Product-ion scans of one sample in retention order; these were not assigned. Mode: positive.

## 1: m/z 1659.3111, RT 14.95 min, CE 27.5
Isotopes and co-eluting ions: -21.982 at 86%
(652.599 100) | (776.598 57) | (653.605 37) | (975.749 24) | (813.083 22) | (330.829 21) | (146.981 19) | (405.833 18) | (618.077 17) | (391.123 16) | (129.528 10)

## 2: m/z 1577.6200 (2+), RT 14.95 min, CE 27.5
(652.602 100) | (776.599 85) | (1199.818 78) | (835.664 65) | (1200.818 62) | (653.614 40) | (777.606 38) | (836.680 35) | (2767.970 17) | (1374.464 16) | (1201.850 14) | (230.801 14) | (643.002 11) | (247.605 9)

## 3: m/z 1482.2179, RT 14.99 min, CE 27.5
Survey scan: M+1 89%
(652.601 100) | (776.597 59) | (835.673 28) | (146.982 11) | (1210.188 9) | (464.045 8) | (1092.424 8) | (607.643 7) | (456.365 7) | (143.829 7)

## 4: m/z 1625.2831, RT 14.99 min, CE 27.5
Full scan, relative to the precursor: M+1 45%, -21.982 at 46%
(652.602 100) | (776.596 68) | (653.608 48) | (626.589 47) | (627.592 43) | (750.581 37) | (654.615 30) | (146.982 28) | (777.598 27) | (751.583 25) | (607.576 22) | (835.668 19) | (1110.813 18) | (752.590 17)

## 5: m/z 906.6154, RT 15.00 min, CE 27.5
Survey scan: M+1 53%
(146.982 100) | (779.563 45) | (655.564 42) | (86.097 36) | (91.950 35) | (838.628 35) | (633.577 27) | (507.139 12) | (777.447 12) | (754.732 11) | (313.172 11) | (382.327 11) | (117.987 10) | (408.773 10)

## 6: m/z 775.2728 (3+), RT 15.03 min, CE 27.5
(184.074 100) | (239.096 18) | (225.044 13) | (240.096 12) | (241.093 10) | (299.064 7) | (295.105 7) | (185.077 6) | (301.062 6) | (296.106 6) | (226.046 6) | (300.065 6) | (221.086 5) | (227.043 5)

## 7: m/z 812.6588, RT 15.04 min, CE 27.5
(146.982 100) | (184.074 36) | (86.097 32) | (629.543 23) | (607.567 17) | (753.548 8) | (628.591 4) | (469.268 4)

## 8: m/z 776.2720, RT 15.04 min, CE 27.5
(184.074 100) | (239.095 17) | (652.597 15) | (185.077 14) | (227.041 12) | (241.093 9) | (167.056 8) | (91.949 8) | (301.064 6) | (492.688 6) | (240.097 6) | (169.052 6) | (225.044 5) | (295.103 5)

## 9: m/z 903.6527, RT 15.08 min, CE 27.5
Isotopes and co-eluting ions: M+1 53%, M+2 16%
(652.602 100) | (776.597 62) | (86.097 27) | (146.983 17) | (835.670 15) | (184.074 9) | (91.953 8)

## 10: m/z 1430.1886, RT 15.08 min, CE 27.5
(626.585 100) | (750.578 94) | (627.589 85) | (751.582 72) | (810.649 27) | (146.982 21) | (809.652 17) | (359.138 13) | (630.930 12)

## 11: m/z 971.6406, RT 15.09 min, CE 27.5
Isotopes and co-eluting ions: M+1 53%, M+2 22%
(652.601 100) | (776.598 58) | (91.953 25) | (86.097 18) | (835.666 15) | (717.461 10) | (146.983 10) | (571.436 8) | (394.433 7)

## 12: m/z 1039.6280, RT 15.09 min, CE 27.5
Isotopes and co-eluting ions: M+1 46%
(652.602 100) | (776.588 79) | (835.666 37) | (91.949 36) | (91.955 26) | (86.097 26) | (744.935 16) | (230.056 15) | (604.713 15) | (337.290 15) | (536.288 15) | (292.947 15)

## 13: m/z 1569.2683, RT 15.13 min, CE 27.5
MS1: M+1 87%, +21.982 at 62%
(184.074 100) | (620.832 7) | (750.578 7) | (767.396 6) | (240.782 5)

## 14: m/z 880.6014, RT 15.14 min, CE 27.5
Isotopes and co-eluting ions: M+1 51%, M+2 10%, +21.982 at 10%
(146.982 100) | (629.549 50) | (86.097 27) | (607.563 27) | (91.950 25) | (812.612 25) | (753.545 24) | (184.074 16) | (875.037 9) | (175.893 9) | (742.587 8) | (465.095 8) | (394.255 8) | (558.160 8)

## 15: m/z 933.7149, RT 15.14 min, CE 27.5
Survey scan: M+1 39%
(933.717 100) | (335.220 56) | (653.477 48) | (91.949 44) | (91.955 17) | (674.925 16) | (682.572 15) | (591.066 15) | (323.947 15) | (167.129 14) | (77.975 12) | (83.915 11)

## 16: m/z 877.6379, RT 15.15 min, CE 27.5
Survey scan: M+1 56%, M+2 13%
(626.587 100) | (750.580 61) | (86.097 21) | (184.074 20) | (146.982 18) | (809.655 17)

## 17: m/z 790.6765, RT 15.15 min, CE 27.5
(184.074 100) | (185.077 4)

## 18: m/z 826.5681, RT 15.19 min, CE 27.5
(184.074 100) | (826.570 19) | (167.980 8) | (185.078 4) | (86.097 4)

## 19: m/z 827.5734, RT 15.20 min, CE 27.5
(184.074 100) | (827.576 21) | (91.953 12) | (185.078 11) | (167.981 5)

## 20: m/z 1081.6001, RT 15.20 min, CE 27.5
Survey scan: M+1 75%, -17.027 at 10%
(626.585 100) | (750.580 79) | (91.950 50) | (809.648 38) | (742.130 16) | (430.734 14) | (217.799 13) | (859.226 13) | (237.857 11) | (92.000 11) | (83.079 11)

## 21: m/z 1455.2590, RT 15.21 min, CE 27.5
(626.587 100) | (750.574 55) | (809.657 31) | (1016.181 17) | (453.472 16) | (126.904 15) | (243.989 13) | (161.131 13) | (146.982 13)

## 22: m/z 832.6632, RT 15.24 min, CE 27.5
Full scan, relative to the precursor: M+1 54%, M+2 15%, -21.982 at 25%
(832.667 100) | (184.075 2) | (91.953 1) | (781.018 1)

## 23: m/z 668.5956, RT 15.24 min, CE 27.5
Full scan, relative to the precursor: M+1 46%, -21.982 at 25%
(668.598 100) | (91.949 2) | (157.002 1) | (157.033 1) | (92.128 1)

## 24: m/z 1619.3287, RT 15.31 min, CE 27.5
(750.582 100) | (626.583 83) | (568.775 54) | (686.701 49) | (678.680 45) | (277.263 38) | (299.593 37) | (245.530 37) | (208.266 36) | (244.573 33) | (144.892 29)

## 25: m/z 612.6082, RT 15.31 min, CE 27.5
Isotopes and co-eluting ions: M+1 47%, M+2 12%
(264.269 100) | (91.954 14) | (467.062 8) | (264.291 8)

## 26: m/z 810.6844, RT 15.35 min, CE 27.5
(184.074 100) | (627.590 62) | (264.269 30) | (751.583 26) | (86.097 21) | (146.982 20) | (626.586 8)

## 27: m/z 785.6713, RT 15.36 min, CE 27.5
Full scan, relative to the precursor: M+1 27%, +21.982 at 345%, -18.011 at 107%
(184.074 100) | (264.270 40) | (91.951 31) | (265.273 26) | (252.267 9) | (98.969 8) | (358.822 7) | (200.876 6) | (147.926 6)

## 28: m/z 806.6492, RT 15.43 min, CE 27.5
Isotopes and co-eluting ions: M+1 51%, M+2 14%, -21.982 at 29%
(806.651 100) | (184.074 5) | (91.951 1) | (387.294 1)

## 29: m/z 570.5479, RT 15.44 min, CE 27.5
(570.548 100) | (57.070 93) | (71.086 89) | (95.086 88) | (69.070 66) | (109.102 64) | (514.399 60) | (85.101 59) | (91.950 59) | (81.070 59) | (513.386 54) | (135.118 52) | (83.086 46) | (67.055 34)

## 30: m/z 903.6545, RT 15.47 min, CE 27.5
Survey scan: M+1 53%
(652.602 100) | (776.594 64) | (86.097 25) | (835.666 16) | (146.983 14) | (91.953 6) | (184.075 6)

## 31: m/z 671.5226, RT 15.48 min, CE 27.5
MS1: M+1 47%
(671.525 100) | (91.954 18) | (615.462 15) | (567.442 11) | (585.450 11) | (91.948 10) | (529.388 10) | (237.993 7) | (595.609 7) | (610.512 7) | (361.671 7) | (327.681 6) | (100.069 6) | (62.892 5)

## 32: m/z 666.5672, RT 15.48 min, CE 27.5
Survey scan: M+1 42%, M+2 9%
(91.953 100) | (178.509 25) | (591.327 22) | (191.758 21) | (214.551 20) | (228.620 20) | (103.801 18) | (75.803 17) | (68.289 17) | (88.721 16) | (56.424 16)

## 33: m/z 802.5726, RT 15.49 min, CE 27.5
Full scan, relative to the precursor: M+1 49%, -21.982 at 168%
(184.074 100) | (802.573 38) | (185.078 18) | (91.954 10) | (167.980 7) | (91.948 7) | (186.078 6)

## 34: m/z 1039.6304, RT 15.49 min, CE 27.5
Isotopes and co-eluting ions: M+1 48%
(652.602 100) | (776.594 92) | (835.659 43) | (91.949 30) | (86.097 23) | (91.955 23) | (999.132 12) | (506.700 12) | (202.772 10) | (94.994 10)

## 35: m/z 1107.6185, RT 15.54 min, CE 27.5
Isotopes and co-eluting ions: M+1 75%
(652.601 100) | (776.601 86) | (835.662 46) | (91.954 40) | (86.097 24) | (858.278 16) | (982.889 13) | (470.275 13)

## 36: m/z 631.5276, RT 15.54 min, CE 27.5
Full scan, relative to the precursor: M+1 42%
(631.525 100) | (91.954 58) | (509.551 19) | (494.318 19) | (50.054 15)

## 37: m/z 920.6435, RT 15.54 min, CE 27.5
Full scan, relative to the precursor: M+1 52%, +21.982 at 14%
(652.603 100) | (91.951 82) | (776.591 52) | (86.097 20) | (146.982 20) | (98.998 18) | (377.757 17) | (216.978 16) | (144.820 16) | (217.816 15) | (135.928 15)

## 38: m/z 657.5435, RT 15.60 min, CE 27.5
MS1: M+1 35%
(657.546 100) | (91.951 65) | (196.766 23) | (286.984 22)

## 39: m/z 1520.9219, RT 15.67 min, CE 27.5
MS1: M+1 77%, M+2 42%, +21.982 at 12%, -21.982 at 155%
(1213.829 100) | (1476.903 10) | (915.115 9) | (205.284 8) | (1348.336 8) | (655.012 8) | (218.608 7) | (186.211 7) | (162.154 7) | (235.767 6)

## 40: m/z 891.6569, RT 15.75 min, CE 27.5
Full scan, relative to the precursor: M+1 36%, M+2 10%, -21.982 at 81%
(640.605 100) | (764.595 81) | (823.667 32) | (91.954 28) | (86.097 25) | (146.983 18) | (327.378 11) | (705.367 10) | (387.226 10) | (322.347 10) | (275.009 9) | (184.075 9) | (92.053 8)

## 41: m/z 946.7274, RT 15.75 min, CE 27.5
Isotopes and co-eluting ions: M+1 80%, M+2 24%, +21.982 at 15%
(337.273 100) | (91.952 57) | (219.175 33) | (146.982 18) | (81.070 17) | (927.295 16) | (500.733 14) | (764.157 14) | (149.922 13) | (392.292 13) | (540.727 13) | (69.030 12) | (69.034 11) | (354.776 11)

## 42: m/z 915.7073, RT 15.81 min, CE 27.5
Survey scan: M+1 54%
(915.711 100) | (91.953 35) | (637.481 21) | (181.180 13) | (380.287 13) | (87.010 13) | (176.867 12) | (808.940 12) | (501.572 11)

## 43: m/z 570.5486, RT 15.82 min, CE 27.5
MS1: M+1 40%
(570.551 100) | (91.951 94) | (71.086 90) | (95.086 89) | (81.070 80) | (57.070 73) | (109.102 72) | (85.101 67) | (135.117 58) | (97.101 55) | (67.055 46) | (225.223 41) | (69.070 38) | (83.086 33)

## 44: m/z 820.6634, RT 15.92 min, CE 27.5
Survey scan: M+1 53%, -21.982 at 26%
(820.669 100) | (91.952 29) | (184.074 19) | (575.264 8) | (515.881 8) | (656.815 7) | (573.126 7) | (316.926 7) | (343.981 6) | (105.121 6)

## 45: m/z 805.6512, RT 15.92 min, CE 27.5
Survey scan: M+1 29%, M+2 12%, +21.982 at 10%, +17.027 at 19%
(184.074 100) | (185.078 17) | (186.079 9) | (86.097 5) | (91.949 5) | (91.955 5)

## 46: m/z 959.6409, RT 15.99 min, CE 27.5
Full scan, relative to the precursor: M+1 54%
(640.603 100) | (764.595 73) | (86.097 24) | (823.663 18) | (146.982 14) | (91.949 7) | (91.955 5) | (84.954 5)

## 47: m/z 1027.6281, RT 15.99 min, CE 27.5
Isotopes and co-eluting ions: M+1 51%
(764.595 100) | (640.601 94) | (823.667 48) | (86.096 25) | (91.952 23) | (146.982 11) | (84.955 6) | (282.239 5) | (165.798 5) | (89.901 4)

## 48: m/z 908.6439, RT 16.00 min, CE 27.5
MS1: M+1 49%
(640.602 100) | (764.597 70) | (91.950 32) | (86.097 28) | (823.666 22) | (758.652 12) | (146.983 11) | (170.181 10) | (600.618 10) | (498.166 10)

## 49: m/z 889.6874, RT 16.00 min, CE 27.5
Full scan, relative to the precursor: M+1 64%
(889.691 100) | (91.950 78) | (609.451 44) | (291.194 22) | (793.623 16) | (403.877 16) | (422.692 16) | (365.981 15) | (99.864 14) | (94.909 14) | (120.896 13) | (310.036 13) | (150.887 12) | (144.015 12)

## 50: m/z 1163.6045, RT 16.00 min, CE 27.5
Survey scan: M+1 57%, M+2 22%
(764.594 100) | (640.602 84) | (823.670 52) | (91.953 47) | (86.097 16) | (632.235 11) | (498.369 10) | (421.716 9) | (264.150 9)

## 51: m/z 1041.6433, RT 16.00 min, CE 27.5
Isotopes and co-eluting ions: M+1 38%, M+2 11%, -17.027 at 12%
(640.604 100) | (764.595 90) | (823.659 50) | (91.952 42) | (86.097 20) | (367.872 15) | (913.415 15) | (496.241 14) | (508.651 14) | (252.805 13)

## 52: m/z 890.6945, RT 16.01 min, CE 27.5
(890.695 100) | (91.952 82) | (222.014 39) | (184.074 21) | (640.594 20) | (91.947 18) | (87.900 15)

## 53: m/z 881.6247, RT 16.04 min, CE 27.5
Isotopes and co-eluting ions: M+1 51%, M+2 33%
(640.603 100) | (764.594 69) | (91.954 28) | (86.097 27) | (823.669 16) | (91.948 16) | (146.982 15) | (184.074 13) | (640.507 10) | (613.502 8) | (336.692 8) | (211.995 7) | (154.981 7)

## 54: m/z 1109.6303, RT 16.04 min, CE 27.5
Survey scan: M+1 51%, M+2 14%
(640.604 100) | (764.596 82) | (823.665 59) | (91.949 43) | (91.955 25) | (921.902 21) | (645.020 20) | (106.069 18) | (82.987 18) | (470.577 18) | (618.063 17) | (86.097 17) | (89.105 16) | (146.982 16)

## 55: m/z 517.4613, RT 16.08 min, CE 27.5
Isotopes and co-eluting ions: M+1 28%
(517.463 100) | (91.951 14) | (205.160 10) | (163.112 8) | (69.070 7) | (59.921 5)

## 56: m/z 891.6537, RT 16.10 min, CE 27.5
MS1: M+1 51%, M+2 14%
(640.603 100) | (764.595 72) | (86.097 28) | (146.982 20) | (823.670 17) | (91.949 5) | (84.955 4)

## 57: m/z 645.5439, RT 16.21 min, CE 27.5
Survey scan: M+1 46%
(645.544 100) | (91.949 12) | (71.086 10) | (57.070 9) | (239.019 8) | (446.386 7) | (490.992 7) | (416.973 7) | (308.383 6) | (212.872 6) | (514.748 6) | (62.988 5)

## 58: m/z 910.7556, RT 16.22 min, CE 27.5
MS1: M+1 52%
(91.952 100) | (335.219 39) | (654.481 30) | (304.763 23) | (138.096 19)

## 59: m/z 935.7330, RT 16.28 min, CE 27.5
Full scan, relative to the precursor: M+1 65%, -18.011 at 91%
(935.731 100) | (91.952 30) | (653.477 26) | (335.219 23) | (563.226 11) | (859.647 10) | (655.478 10) | (220.158 9) | (377.692 9) | (252.169 9) | (217.866 9) | (120.913 8) | (114.921 8)

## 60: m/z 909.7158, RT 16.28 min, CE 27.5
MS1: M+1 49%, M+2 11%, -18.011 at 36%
(909.718 100) | (335.221 44) | (91.951 43) | (629.475 28) | (641.609 15) | (341.208 13) | (207.118 13) | (198.991 12)

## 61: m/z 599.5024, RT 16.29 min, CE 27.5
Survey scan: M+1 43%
(599.501 100) | (91.951 88) | (389.923 25) | (162.194 25) | (168.933 25)

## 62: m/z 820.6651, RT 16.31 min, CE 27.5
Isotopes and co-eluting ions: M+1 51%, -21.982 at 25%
(820.666 100) | (184.074 3) | (91.950 2) | (770.025 1) | (509.803 1) | (572.411 1)

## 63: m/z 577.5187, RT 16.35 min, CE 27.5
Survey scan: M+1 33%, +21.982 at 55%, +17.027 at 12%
(577.517 100) | (91.950 31) | (101.096 12) | (305.247 12) | (93.037 11) | (117.132 11)

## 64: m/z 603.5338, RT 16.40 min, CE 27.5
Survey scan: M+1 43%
(603.535 100) | (91.953 23) | (91.948 16) | (235.132 12) | (220.139 12) | (149.897 10) | (168.965 10) | (156.056 10) | (152.066 9) | (64.985 9) | (168.873 9)

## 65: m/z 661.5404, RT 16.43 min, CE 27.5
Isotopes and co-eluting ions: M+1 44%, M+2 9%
(661.534 100) | (91.953 84) | (439.384 32) | (284.130 29) | (343.189 29) | (226.927 26) | (216.825 25) | (64.937 21)

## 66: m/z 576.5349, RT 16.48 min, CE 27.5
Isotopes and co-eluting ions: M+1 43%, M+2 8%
(91.949 100) | (90.505 33) | (325.092 32) | (143.257 31) | (163.140 29) | (52.670 29)

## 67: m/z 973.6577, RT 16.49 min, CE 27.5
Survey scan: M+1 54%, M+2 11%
(654.615 100) | (91.950 96) | (778.608 80) | (146.983 28) | (759.121 24) | (837.683 22) | (209.785 18) | (139.172 17)

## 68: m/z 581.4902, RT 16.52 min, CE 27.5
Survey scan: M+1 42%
(581.495 100) | (91.948 83) | (91.954 76) | (391.850 41) | (59.086 35) | (61.021 31) | (60.033 29) | (50.896 28)

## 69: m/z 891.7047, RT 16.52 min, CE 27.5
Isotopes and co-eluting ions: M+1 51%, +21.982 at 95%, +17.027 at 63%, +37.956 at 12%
(891.712 100) | (640.600 74) | (91.949 63) | (764.584 39) | (91.955 39) | (86.097 26) | (807.683 25) | (336.077 21) | (146.982 20) | (146.026 18)

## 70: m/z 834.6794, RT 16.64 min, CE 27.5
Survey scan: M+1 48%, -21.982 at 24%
(834.682 100) | (184.074 22) | (91.951 13) | (454.526 4) | (214.215 3)

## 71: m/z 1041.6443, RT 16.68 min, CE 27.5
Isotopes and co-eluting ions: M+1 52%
(778.610 100) | (654.619 80) | (837.685 45) | (86.097 18) | (91.949 11) | (91.955 9) | (778.469 7) | (146.982 7) | (357.804 4) | (880.291 4) | (348.860 4)

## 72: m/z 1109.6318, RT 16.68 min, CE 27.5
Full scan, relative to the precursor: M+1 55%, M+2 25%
(778.614 100) | (654.616 94) | (837.684 54) | (91.951 36) | (86.097 24) | (146.982 12) | (158.813 8) | (448.727 8) | (473.476 8) | (169.840 7) | (106.895 7)

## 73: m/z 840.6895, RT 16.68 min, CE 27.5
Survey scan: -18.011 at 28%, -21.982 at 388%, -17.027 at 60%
(657.629 100) | (146.982 53) | (781.624 43) | (86.096 38) | (91.954 34) | (184.074 34) | (656.619 32) | (655.618 22) | (91.948 19) | (87.100 10) | (270.918 9) | (391.800 8) | (223.905 8) | (67.023 7)

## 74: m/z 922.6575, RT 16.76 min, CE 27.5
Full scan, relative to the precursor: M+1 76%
(654.620 100) | (778.609 80) | (86.097 34) | (91.950 28) | (837.677 26) | (184.074 16) | (146.982 16) | (854.593 14) | (91.955 12) | (321.340 8) | (784.247 8) | (537.350 8) | (322.918 8) | (530.950 8)

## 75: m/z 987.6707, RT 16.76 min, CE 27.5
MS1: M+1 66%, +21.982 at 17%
(654.617 100) | (778.608 74) | (91.950 39) | (86.097 21) | (837.677 20) | (146.983 17) | (680.210 11) | (483.087 10) | (83.872 9) | (381.381 8) | (93.012 8)

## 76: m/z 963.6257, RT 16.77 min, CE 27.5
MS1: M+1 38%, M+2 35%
(654.616 100) | (778.613 60) | (91.951 44) | (184.074 20) | (86.097 17) | (584.300 11) | (146.093 10) | (306.972 10) | (67.976 10)

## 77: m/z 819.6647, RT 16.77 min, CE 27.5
(184.074 100) | (185.077 28) | (186.079 24) | (187.082 6) | (91.954 5) | (86.097 5)

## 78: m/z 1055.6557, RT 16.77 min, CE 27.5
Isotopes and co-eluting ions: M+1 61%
(778.610 100) | (654.619 95) | (837.686 46) | (91.954 23) | (91.948 21) | (86.097 16) | (466.392 10) | (543.088 10)

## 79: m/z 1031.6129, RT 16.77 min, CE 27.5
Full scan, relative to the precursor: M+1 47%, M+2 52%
(654.620 100) | (778.611 84) | (91.949 48) | (837.675 42) | (86.096 27) | (710.065 17) | (824.164 17) | (778.938 16) | (106.052 15) | (309.739 14)

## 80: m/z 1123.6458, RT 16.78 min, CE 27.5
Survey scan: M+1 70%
(654.618 100) | (778.607 99) | (91.952 70) | (837.674 35) | (86.097 24) | (744.873 16) | (344.183 14) | (747.721 13) | (103.961 12) | (79.910 10)

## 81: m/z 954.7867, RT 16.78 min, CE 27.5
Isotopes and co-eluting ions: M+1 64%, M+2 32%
(91.951 100) | (778.753 25) | (550.522 24) | (655.620 23) | (173.216 22) | (231.848 22) | (257.322 21) | (407.015 21)

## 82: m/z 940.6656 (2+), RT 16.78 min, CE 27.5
(757.611 100) | (1330.269 65) | (881.604 56) | (444.875 44) | (433.538 43) | (664.046 42) | (357.494 37) | (183.891 31) | (155.137 24)

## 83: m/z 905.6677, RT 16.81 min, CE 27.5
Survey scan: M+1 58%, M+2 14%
(654.618 100) | (778.611 66) | (86.097 26) | (837.685 18) | (146.982 15)

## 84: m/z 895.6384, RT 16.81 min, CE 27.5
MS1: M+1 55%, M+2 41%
(654.618 100) | (778.613 89) | (86.097 34) | (91.953 27) | (837.683 20) | (146.983 14) | (184.075 12) | (666.044 8) | (452.044 8) | (463.351 7) | (139.877 7) | (269.164 7) | (63.988 7) | (96.917 6)

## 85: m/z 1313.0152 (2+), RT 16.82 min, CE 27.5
(837.688 100) | (778.614 85) | (654.614 52) | (779.616 25) | (838.692 19) | (655.621 16) | (2547.553 10) | (1395.480 9) | (486.899 7) | (287.285 6) | (212.495 5) | (242.795 5) | (211.569 5)

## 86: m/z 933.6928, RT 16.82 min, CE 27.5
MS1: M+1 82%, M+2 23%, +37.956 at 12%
(91.949 100) | (686.073 44) | (114.839 37) | (180.192 37)

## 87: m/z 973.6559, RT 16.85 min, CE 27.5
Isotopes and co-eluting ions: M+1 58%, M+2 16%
(654.618 100) | (778.612 63) | (86.097 19) | (837.687 16) | (146.983 15) | (91.949 7) | (91.955 5) | (778.475 4)

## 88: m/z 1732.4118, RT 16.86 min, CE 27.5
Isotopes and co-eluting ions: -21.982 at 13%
(654.617 100) | (778.610 57) | (655.620 49) | (837.687 28) | (779.613 27) | (1234.481 17) | (439.249 13) | (515.134 13) | (702.376 11) | (476.521 11) | (345.442 11) | (356.284 11) | (359.695 10) | (279.852 9)

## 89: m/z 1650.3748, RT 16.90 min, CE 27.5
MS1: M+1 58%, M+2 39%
(654.618 100) | (655.624 84) | (778.608 70) | (779.617 54) | (837.686 28) | (1572.941 20) | (575.174 17) | (146.982 16) | (869.401 15) | (855.131 15) | (233.348 11) | (193.495 10) | (118.148 7)

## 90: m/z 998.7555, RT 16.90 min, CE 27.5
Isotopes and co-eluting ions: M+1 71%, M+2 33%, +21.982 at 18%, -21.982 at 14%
(91.952 100) | (361.276 45) | (219.175 39) | (420.327 31) | (149.145 23) | (267.804 22) | (190.048 19) | (137.049 19) | (286.312 19) | (73.909 17) | (84.986 16)

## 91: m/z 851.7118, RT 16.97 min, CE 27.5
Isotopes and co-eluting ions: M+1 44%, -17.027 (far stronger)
(91.950 100) | (91.955 73) | (851.709 64) | (109.102 61) | (95.086 60) | (81.070 57) | (646.625 51) | (146.982 48) | (383.323 46) | (265.278 37) | (312.777 37) | (84.907 36)

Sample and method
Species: Mus musculus
MS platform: Thermo Q Exactive Orbitrap
This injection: treatment: dimethyl fumarate; material: blood plasma; medium: control diet; chromatography: Reversed phase; Thermo Acclaim C30 (150 x 2.1mm,3um); diet: ctrl; sample source: Plasma
Project: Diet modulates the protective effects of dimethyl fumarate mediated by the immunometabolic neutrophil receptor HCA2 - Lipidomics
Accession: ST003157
